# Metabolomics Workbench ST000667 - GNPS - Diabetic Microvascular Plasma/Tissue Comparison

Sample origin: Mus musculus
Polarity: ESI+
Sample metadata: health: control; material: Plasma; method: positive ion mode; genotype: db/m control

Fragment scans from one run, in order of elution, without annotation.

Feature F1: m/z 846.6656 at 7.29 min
MZ | RA
---: | ---:
788.6147 | 100
846.6675 | 16
184.0738 | 11

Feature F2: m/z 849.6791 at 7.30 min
MZ | RA
---: | ---:
791.6201 | 100
184.0735 | 16
790.6175 | 16
790.5402 | 10
666.5466 | 5
185.0755 | 4

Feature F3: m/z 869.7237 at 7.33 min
MZ | RA
---: | ---:
811.6640 | 100
184.0727 | 18
869.7134 | 13

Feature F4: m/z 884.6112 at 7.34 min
MZ | RA
---: | ---:
884.6070 | 100
826.6295 | 24
825.5383 | 10
701.5453 | 8
184.0735 | 2
679.5630 | 1

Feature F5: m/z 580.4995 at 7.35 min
MZ | RA
---: | ---:
529.4655 | 100
473.3960 | 50
161.0960 | 48
203.1048 | 44
563.5727 | 26
517.4590 | 24
473.4193 | 18
217.1555 | 18
563.5368 | 10
563.6062 | 10
545.4750 | 10
545.4486 | 10
517.4843 | 9
259.1776 | 5
563.4698 | 5
237.1041 | 5
221.1191 | 5
177.0939 | 4

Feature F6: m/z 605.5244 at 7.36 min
MZ | RA
---: | ---:
605.5225 | 100
217.0173 | 56
411.0433 | 40
545.5027 | 29
59.0644 | 17
223.0587 | 4
279.1204 | 4
138.1270 | 3

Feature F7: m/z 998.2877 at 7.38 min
MZ | RA
---: | ---:
998.2944 | 100
355.0672 | 36
429.0840 | 31
371.1053 | 29
963.2657 | 26
503.1063 | 18
814.6140 | 14
445.1210 | 13
814.6386 | 11
519.1573 | 11
281.0510 | 10
963.2344 | 8
916.0284 | 7
223.0614 | 7
967.1273 | 5
963.2119 | 5
862.6357 | 5
803.6105 | 5
836.5824 | 3
803.6445 | 3
860.5925 | 3
221.0870 | 2

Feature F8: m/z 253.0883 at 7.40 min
MZ | RA
---: | ---:
195.0358 | 100
116.9682 | 72
59.0628 | 40
253.0876 | 12
134.9781 | 6

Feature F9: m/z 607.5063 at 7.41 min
MZ | RA
---: | ---:
607.5036 | 100
59.0631 | 36
217.0206 | 16
413.2664 | 13
371.0614 | 10
549.3484 | 10
412.0465 | 9
547.4992 | 7
195.0358 | 6
335.1735 | 5
273.2042 | 3
271.2064 | 3
337.1809 | 3
224.0509 | 3
223.0592 | 3
280.1303 | 2

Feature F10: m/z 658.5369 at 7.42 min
MZ | RA
---: | ---:
658.5333 | 100
339.2908 | 95
623.4960 | 88
641.5104 | 65
359.2588 | 28
285.2255 | 16
623.4361 | 12
311.2648 | 8
337.2709 | 7
313.2771 | 6
267.2032 | 6
329.0604 | 6
201.1700 | 5
311.0474 | 4
69.0703 | 4
149.1329 | 4
593.3588 | 4
641.4557 | 4

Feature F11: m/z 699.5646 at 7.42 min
MZ | RA
---: | ---:
699.5673 | 100
601.5079 | 41
59.0624 | 30
579.5330 | 23
682.5453 | 15
579.4376 | 11
195.0387 | 8
429.2421 | 8
657.1729 | 5
601.5317 | 5
579.5598 | 5
639.1559 | 2
595.0239 | 2

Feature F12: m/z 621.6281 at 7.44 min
MZ | RA
---: | ---:
621.6248 | 100
59.0632 | 20
585.4543 | 15
604.4045 | 11
526.2172 | 9

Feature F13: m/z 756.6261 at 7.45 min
MZ | RA
---: | ---:
756.6183 | 100
615.5693 | 29
738.6235 | 29
576.5707 | 15
184.0733 | 9
264.2704 | 6
558.5674 | 5
594.5760 | 2
195.0403 | 2
236.2367 | 1

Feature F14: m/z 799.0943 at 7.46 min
MZ | RA
---: | ---:
411.0462 | 100
184.0736 | 59
217.0176 | 50
605.0776 | 39
799.1008 | 11
795.6213 | 7

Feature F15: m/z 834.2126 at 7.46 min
MZ | RA
---: | ---:
774.5842 | 100
355.0695 | 88
445.1151 | 51
184.0741 | 45
341.0100 | 36
429.0819 | 24
371.0994 | 24
650.5892 | 22
775.6765 | 16
299.0715 | 13
281.0552 | 13
281.0397 | 11
775.6430 | 11
285.0068 | 7
223.0572 | 6

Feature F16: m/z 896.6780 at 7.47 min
MZ | RA
---: | ---:
838.6343 | 100
184.0741 | 8
836.6168 | 8
837.5800 | 5

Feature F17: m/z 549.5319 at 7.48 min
MZ | RA
---: | ---:
549.5279 | 100
59.0621 | 25
195.0346 | 17
264.2749 | 14
265.2682 | 4

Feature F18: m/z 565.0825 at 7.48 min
MZ | RA
---: | ---:
371.0540 | 100
195.0363 | 26
329.0071 | 15
565.0825 | 11
529.4580 | 7
311.0004 | 6
519.4740 | 4

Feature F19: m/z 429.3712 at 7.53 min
MZ | RA
---: | ---:
429.3687 | 100
371.0563 | 50
165.0900 | 34
195.0360 | 17
329.0029 | 10
177.0875 | 8
310.9936 | 7
163.1120 | 6
175.1080 | 4
149.0923 | 4
116.9675 | 4
205.1170 | 4
184.8532 | 3
268.9517 | 3
59.0684 | 3
324.9982 | 3
137.0939 | 3
191.1060 | 3
353.0321 | 2
57.0719 | 2
217.0258 | 2
371.2343 | 2

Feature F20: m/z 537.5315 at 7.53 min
MZ | RA
---: | ---:
537.5291 | 100
59.0624 | 35
282.0463 | 27
239.0047 | 26
520.5055 | 25
281.0590 | 21
416.0341 | 18
519.4970 | 8
433.0271 | 8
415.0416 | 7
195.0319 | 6
520.4876 | 5
520.5286 | 5
58.8896 | 4
343.2221 | 4
417.1605 | 2

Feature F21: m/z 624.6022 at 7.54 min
MZ | RA
---: | ---:
624.6027 | 100
59.0632 | 27
607.5659 | 10
589.5579 | 9
548.5363 | 8
221.0885 | 6
607.5976 | 5
371.0467 | 5
196.0403 | 5
205.1920 | 3
169.1195 | 3
123.1139 | 3
607.3884 | 2
264.2385 | 1

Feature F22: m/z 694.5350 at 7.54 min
MZ | RA
---: | ---:
579.5346 | 100
694.5371 | 18

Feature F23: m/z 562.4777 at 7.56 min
MZ | RA
---: | ---:
517.4595 | 100
545.4612 | 10

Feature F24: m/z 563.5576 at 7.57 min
MZ | RA
---: | ---:
518.4659 | 100
546.4603 | 10
546.4460 | 8

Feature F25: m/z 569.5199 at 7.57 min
MZ | RA
---: | ---:
59.0636 | 100
141.0928 | 43
83.0987 | 8

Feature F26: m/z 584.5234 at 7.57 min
MZ | RA
---: | ---:
549.4918 | 100
584.5149 | 67
313.2747 | 39
311.2555 | 32
566.0843 | 30
339.2911 | 22
195.0346 | 21
567.4935 | 21
371.0572 | 20
157.0857 | 19
372.0602 | 15
567.5299 | 13
99.0435 | 7
121.1073 | 6
371.2248 | 5
225.2246 | 4

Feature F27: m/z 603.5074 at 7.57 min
MZ | RA
---: | ---:
603.5103 | 100
59.0628 | 36
195.0369 | 17
586.4586 | 5
464.4337 | 5

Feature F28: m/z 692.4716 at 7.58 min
MZ | RA
---: | ---:
164.0175 | 100
411.0428 | 68
59.0633 | 44
116.0525 | 23
195.0375 | 12

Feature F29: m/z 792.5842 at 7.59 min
MZ | RA
---: | ---:
792.5910 | 100
651.5630 | 52
184.0735 | 23
387.2914 | 17
185.0754 | 9
607.5601 | 4
406.2996 | 4
361.2824 | 3
186.0706 | 3
473.4310 | 3
651.5122 | 2

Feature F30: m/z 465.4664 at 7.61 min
MZ | RA
---: | ---:
465.4628 | 100
195.0359 | 19
59.0626 | 15
85.1044 | 15
99.1167 | 10
125.1269 | 7
406.9788 | 7
239.2386 | 5
